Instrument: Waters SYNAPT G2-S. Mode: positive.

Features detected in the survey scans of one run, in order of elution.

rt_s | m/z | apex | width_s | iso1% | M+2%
468 | 140.991 | 6.8e2 | 36 | - | -
468 | 367.208 | 4.0e2 | 21 | - | -
468 | 372.235 | 3.3e2 | 13 | - | -
468 | 171.119 | 3.1e2 | 44 | - | -
468 | 101.510 | 2.0e2 | 23 | - | -
473 | 107.049 | 3.8e2 | 36 | - | -
473 | 119.957 | 2.4e2 | 69 | - | -
476 | 143.981 | 4.7e2 | 108 | - | -
476 | 449.201 | 2.4e2 | 36 | - | -
476 | 311.222 | 2.4e2 | 36 | - | -
476 | 109.970 | 2.1e2 | 44 | - | -
476 | 140.963 | 2.0e2 | 35 | - | -
476 | 577.247 | 1.8e2 | 59 | - | -
476 | 359.221 | 1.8e2 | 51 | - | -
476 | 346.789 | 1.4e2 | 20 | - | -
481 | 249.183 | 1.4e3 | 15 | - | -
481 | 117.960 | 1.3e3 | 123 | - | -
481 | 235.166 | 7.3e2 | 36 | - | -
481 | 153.067 | 3.7e2 | 91 | - | -
481 | 182.962 | 3.2e2 | 84 | - | -
481 | 108.069 | 2.8e2 | 60 | - | -
481 | 159.117 | 1.8e2 | 24 | - | -
481 | 441.299 | 1.3e2 | 52 | - | -
484 | 293.209 | 6.9e2 | 23 | - | -
484 | 165.991 | 6.2e2 | 112 | - | -
484 | 186.186 | 5.9e2 | 20 | - | -
484 | 323.163 | 3.5e2 | 15 | - | -
484 | 179.062 | 2.6e2 | 28 | - | -
484 | 343.171 | 2.3e2 | 28 | - | -
484 | 235.130 | 2.1e2 | 44 | - | -
484 | 128.958 | 1.9e2 | 36 | - | -
484 | 217.885 | 1.6e2 | 31 | - | -
488 | 116.973 | 5.0e2 | 75 | - | -
488 | 140.995 | 4.5e2 | 133 | - | -
488 | 145.955 | 3.4e2 | 72 | - | -
488 | 107.087 | 2.2e2 | 44 | - | -
493 | 229.086 | 7.5e2 | 16 | - | -
493 | 102.955 | 5.9e2 | 87 | - | -
493 | 134.069 | 4.9e2 | 132 | - | -
493 | 118.967 | 1.4e2 | 44 | - | -
496 | 367.246 | 9.9e2 | 16 | - | -
496 | 291.192 | 4.1e2 | 21 | - | -
496 | 295.227 | 3.9e2 | 24 | - | -
496 | 268.300 | 3.0e2 | 28 | - | -
496 | 180.102 | 1.2e2 | 33 | - | -
501 | 241.178 | 1.4e3 | 21 | - | -
501 | 174.091 | 5.0e2 | 109 | - | -
501 | 259.168 | 3.9e2 | 72 | - | -
501 | 145.980 | 2.4e2 | 20 | - | -
501 | 104.955 | 2.2e2 | 64 | - | -
501 | 221.163 | 2.1e2 | 60 | - | -
501 | 275.164 | 1.6e2 | 28 | - | -
504 | 436.344 | 8.8e2 | 36 | 35 | -
504 | 329.209 | 7.2e2 | 28 | - | -
504 | 143.959 | 6.2e2 | 33 | - | -
504 | 315.192 | 5.8e2 | 28 | - | -
504 | 200.202 | 5.0e2 | 24 | - | -
504 | 337.321 | 1.8e2 | 31 | - | -
509 | 385.178 | 1.1e3 | 44 | - | -
509 | 304.300 | 1.0e3 | 15 | - | -
509 | 243.885 | 4.5e2 | 44 | - | -
509 | 235.205 | 3.5e2 | 112 | - | -
509 | 279.230 | 2.5e2 | 25 | - | -
512 | 293.210 | 6.6e2 | 23 | - | -
512 | 315.181 | 3.7e2 | 25 | - | -
516 | 263.198 | 1.1e3 | 20 | - | -
516 | 101.965 | 4.7e2 | 99 | - | -
516 | 133.975 | 3.6e2 | 115 | - | -
516 | 138.980 | 3.6e2 | 92 | - | -
516 | 100.015 | 2.2e2 | 84 | - | -
520 | 360.363 | 1.1e3 | 20 | - | -
520 | 379.246 | 1.1e3 | 16 | - | -
520 | 100.511 | 8.0e2 | 89 | - | -
520 | 105.035 | 6.7e2 | 25 | - | -
520 | 163.076 | 5.1e2 | 32 | - | -
520 | 132.056 | 3.7e2 | 56 | - | -
520 | 137.965 | 2.4e2 | 48 | - | -
520 | 138.973 | 1.8e2 | 87 | - | -
520 | 441.220 | 1.6e2 | 20 | - | -
524 | 428.374 | 8.2e2 | 25 | - | -
524 | 126.960 | 8.1e2 | 87 | - | -
524 | 561.364 | 6.9e2 | 12 | - | -
524 | 517.334 | 6.5e2 | 16 | - | -
524 | 383.310 | 6.2e2 | 25 | - | -
524 | 135.970 | 3.7e2 | 28 | - | -
524 | 386.182 | 2.7e2 | 36 | - | -
524 | 290.073 | 2.1e2 | 56 | - | -
524 | 195.090 | 1.8e2 | 44 | - | -
529 | 279.193 | 1.1e3 | 20 | 27 | -
529 | 361.236 | 7.1e2 | 20 | - | -
529 | 507.297 | 6.4e2 | 28 | - | -
529 | 219.174 | 4.3e2 | 32 | - | -
529 | 243.123 | 3.8e2 | 68 | - | -
529 | 401.153 | 3.1e2 | 31 | - | -
529 | 215.889 | 3.1e2 | 125 | - | -
532 | 277.214 | 8.7e2 | 33 | - | -
532 | 319.224 | 5.8e2 | 28 | - | -
532 | 167.987 | 3.3e2 | 99 | - | -
532 | 136.113 | 2.9e2 | 28 | - | -
532 | 116.962 | 2.3e2 | 68 | - | -
